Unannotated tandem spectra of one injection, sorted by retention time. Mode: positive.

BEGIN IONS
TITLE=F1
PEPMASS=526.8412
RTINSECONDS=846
270.293 999
271.259 149
282.293 66
283.338 24
300.297 196
301.322 30
508.528 105
509.323 29
END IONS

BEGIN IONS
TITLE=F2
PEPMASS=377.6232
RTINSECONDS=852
213.118 112
223.096 106
225.160 119
251.148 384
252.170 124
253.183 220
283.221 172
293.230 999
294.185 241
307.232 219
END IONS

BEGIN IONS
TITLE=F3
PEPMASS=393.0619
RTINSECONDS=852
113.102 116
149.004 999
149.968 75
167.035 289
260.225 112
269.064 110
270.147 194
279.089 365
279.940 106
281.148 118
END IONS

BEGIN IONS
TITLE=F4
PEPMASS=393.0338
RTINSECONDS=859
149.034 999
167.048 145
249.132 112
260.054 107
260.857 110
267.222 119
268.148 476
269.160 106
279.044 344
281.155 183
END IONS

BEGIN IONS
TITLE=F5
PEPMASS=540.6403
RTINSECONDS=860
282.235 77
284.312 999
285.333 213
300.285 176
301.188 51
311.290 36
327.182 97
521.369 33
522.518 103
524.361 33
END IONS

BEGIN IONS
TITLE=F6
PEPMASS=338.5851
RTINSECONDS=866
135.090 69
191.156 64
198.165 69
205.196 57
254.154 59
303.283 639
319.188 77
320.158 89
321.313 999
322.239 113
END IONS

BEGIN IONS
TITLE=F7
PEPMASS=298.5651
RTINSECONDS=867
139.991 247
144.959 292
249.054 243
253.039 367
254.220 449
256.084 209
279.187 999
279.749 590
281.111 247
283.959 241
END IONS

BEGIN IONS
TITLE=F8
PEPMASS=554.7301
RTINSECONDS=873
282.262 75
283.328 24
298.322 999
299.316 240
300.295 258
518.567 20
536.520 54
537.566 25
END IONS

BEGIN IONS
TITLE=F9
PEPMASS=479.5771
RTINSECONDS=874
197.121 999
271.209 135
292.169 130
310.959 150
355.142 143
435.394 170
449.279 159
457.304 190
458.303 150
460.419 143
END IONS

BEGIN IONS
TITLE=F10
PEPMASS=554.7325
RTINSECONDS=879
282.267 47
298.324 999
299.313 263
300.246 137
301.283 32
439.438 35
536.532 88
END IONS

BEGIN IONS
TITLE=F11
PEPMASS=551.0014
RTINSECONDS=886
283.124 56
294.199 49
296.328 112
298.343 672
341.179 54
377.333 405
378.331 132
491.279 47
534.576 40
535.380 999
END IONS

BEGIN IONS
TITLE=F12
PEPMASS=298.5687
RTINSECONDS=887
111.142 401
189.928 558
213.004 314
242.147 322
253.203 326
254.155 999
257.209 572
271.147 395
279.036 826
280.168 751
END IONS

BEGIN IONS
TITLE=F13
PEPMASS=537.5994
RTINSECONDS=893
197.109 144
213.142 60
239.010 33
253.134 34
255.120 999
256.145 139
491.377 106
520.295 26
END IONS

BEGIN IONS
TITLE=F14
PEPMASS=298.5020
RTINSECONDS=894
167.171 330
177.022 723
179.947 832
191.147 552
254.295 609
255.273 599
257.209 435
280.235 999
282.209 764
282.991 330
END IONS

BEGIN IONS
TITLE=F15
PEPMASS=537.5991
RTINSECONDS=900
197.055 142
213.102 92
255.133 999
256.126 119
283.259 25
320.128 21
491.303 50
510.342 25
518.295 34
519.291 27
END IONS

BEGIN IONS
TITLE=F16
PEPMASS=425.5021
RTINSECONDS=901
185.096 179
195.140 131
244.203 127
285.224 205
365.224 205
379.241 302
406.231 127
407.296 999
408.183 173
409.260 166
END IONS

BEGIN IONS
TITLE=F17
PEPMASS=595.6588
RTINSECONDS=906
213.080 45
255.140 329
256.165 34
271.116 203
313.177 999
314.166 127
END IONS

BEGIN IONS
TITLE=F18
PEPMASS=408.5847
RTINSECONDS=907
226.106 284
268.114 245
350.275 999
351.323 291
363.284 222
364.275 361
366.305 744
380.265 246
390.262 341
391.258 206
END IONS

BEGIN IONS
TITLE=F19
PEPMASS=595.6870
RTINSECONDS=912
213.058 42
255.117 272
256.137 35
271.102 167
272.169 21
313.167 999
314.167 123
410.293 27
END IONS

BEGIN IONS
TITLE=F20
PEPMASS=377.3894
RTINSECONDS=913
183.085 136
213.106 109
251.185 436
252.136 107
253.167 269
283.163 188
293.204 999
294.232 196
297.238 155
307.196 285
END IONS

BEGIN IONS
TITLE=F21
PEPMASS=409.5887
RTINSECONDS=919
187.019 91
215.069 103
265.187 135
269.160 87
283.180 261
284.147 999
285.156 472
307.149 152
363.210 124
391.293 208
END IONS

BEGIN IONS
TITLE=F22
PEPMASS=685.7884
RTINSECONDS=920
287.053 215
349.234 378
357.116 223
402.243 275
485.209 334
515.290 610
552.334 224
665.425 414
675.372 457
683.376 999
END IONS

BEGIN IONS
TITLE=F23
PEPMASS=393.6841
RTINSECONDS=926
199.102 71
211.120 83
225.153 45
251.117 82
267.176 207
268.152 999
269.163 416
270.172 51
309.178 72
335.270 143
END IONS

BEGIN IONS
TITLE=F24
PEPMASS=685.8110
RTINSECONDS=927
288.116 495
293.147 480
515.345 674
533.273 487
547.272 621
626.584 485
627.423 582
631.273 529
667.148 999
668.397 627
END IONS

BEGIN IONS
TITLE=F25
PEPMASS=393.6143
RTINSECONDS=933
199.034 69
211.136 91
251.179 84
267.184 218
268.170 999
269.168 464
270.150 58
283.195 59
309.188 63
335.241 152
END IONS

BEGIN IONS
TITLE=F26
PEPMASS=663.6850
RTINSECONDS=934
489.361 23
495.248 344
496.260 194
497.280 56
549.263 21
551.305 756
552.286 332
553.328 51
607.332 999
608.305 254
END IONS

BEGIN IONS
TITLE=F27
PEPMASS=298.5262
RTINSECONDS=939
111.147 427
183.122 819
193.053 543
200.990 601
251.210 410
252.085 498
253.139 999
268.897 491
278.115 646
280.094 840
END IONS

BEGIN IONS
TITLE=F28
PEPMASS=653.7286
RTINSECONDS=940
271.145 85
313.149 347
314.204 32
315.183 34
317.257 25
329.194 239
371.228 999
372.237 121
636.546 74
637.480 26
END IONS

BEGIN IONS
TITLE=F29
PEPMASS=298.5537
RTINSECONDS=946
109.020 721
111.109 999
158.147 546
164.022 386
167.959 462
192.004 395
197.960 484
268.121 415
269.147 409
279.081 507
END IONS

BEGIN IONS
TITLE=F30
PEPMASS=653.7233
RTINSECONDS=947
313.202 389
314.206 89
329.159 255
371.237 999
372.257 191
373.181 72
617.371 59
634.385 75
636.528 285
637.523 118
END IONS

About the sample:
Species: Fungi
Instrument: amaZon X
Preparation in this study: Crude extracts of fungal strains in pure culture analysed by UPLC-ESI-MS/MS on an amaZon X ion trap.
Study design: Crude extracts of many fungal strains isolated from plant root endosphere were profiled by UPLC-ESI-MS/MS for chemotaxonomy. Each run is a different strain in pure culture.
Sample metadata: material: crude extract of pure fungal culture; method: UPLC-ESI-MS/MS, amaZon X; setting: root endosphere isolate
Dataset: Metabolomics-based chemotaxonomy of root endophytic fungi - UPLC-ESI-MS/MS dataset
